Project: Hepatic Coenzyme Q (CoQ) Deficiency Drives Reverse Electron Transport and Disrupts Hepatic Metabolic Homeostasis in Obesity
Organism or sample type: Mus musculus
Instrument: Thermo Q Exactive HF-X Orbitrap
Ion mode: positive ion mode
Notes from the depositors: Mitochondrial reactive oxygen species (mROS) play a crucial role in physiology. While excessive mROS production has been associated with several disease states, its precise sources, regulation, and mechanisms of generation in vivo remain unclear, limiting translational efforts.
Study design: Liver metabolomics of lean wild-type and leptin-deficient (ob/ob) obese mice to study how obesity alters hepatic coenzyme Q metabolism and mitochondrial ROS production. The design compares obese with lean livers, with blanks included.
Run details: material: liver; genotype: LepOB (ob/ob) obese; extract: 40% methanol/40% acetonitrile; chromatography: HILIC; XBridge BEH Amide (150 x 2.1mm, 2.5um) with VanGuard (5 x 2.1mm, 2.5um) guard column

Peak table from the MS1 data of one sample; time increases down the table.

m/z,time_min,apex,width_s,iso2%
260.049,9.88,9.9e4,11,-
261.048,9.88,6.4e4,7,-
145.046,9.88,3.9e4,25,-
80.940,9.88,2.1e4,19,-
307.083,9.90,1.4e5,13,-
635.141,9.90,1.3e5,11,-
718.038,9.90,8.0e4,15,48
678.066,9.90,7.7e4,12,-
233.994,9.90,6.7e4,10,-
146.948,9.90,6.0e4,17,-
192.967,9.90,5.3e4,10,-
198.089,9.90,5.0e4,12,-
120.982,9.90,4.5e4,18,-
521.089,9.90,3.3e4,11,-
235.992,9.90,3.3e4,8,-
194.965,9.90,2.5e4,12,-
171.993,9.90,2.5e4,24,-
408.180,9.90,2.3e4,16,-
241.156,9.90,2.0e4,31,-
140.986,9.90,1.7e4,10,-
232.062,9.90,1.7e4,37,-
210.080,9.90,1.7e4,14,-
206.067,9.90,1.5e4,48,-
162.009,9.92,1.3e5,25,-
450.019,9.92,1.0e5,14,-
162.993,9.92,7.9e4,82,-
223.045,9.92,4.1e4,14,-
712.019,9.92,3.9e4,10,-
104.953,9.92,3.2e4,16,-
162.969,9.92,3.1e4,12,-
187.004,9.92,2.7e4,31,-
146.916,9.92,2.6e4,16,-
185.959,9.92,2.2e4,28,-
145.414,9.92,2.0e4,18,-
369.005,9.92,1.9e4,7,-
714.018,9.92,1.9e4,14,-
144.552,9.92,1.7e4,12,-
173.992,9.92,1.6e4,20,-
147.977,9.94,1.5e5,25,-
240.056,9.94,1.4e5,54,51
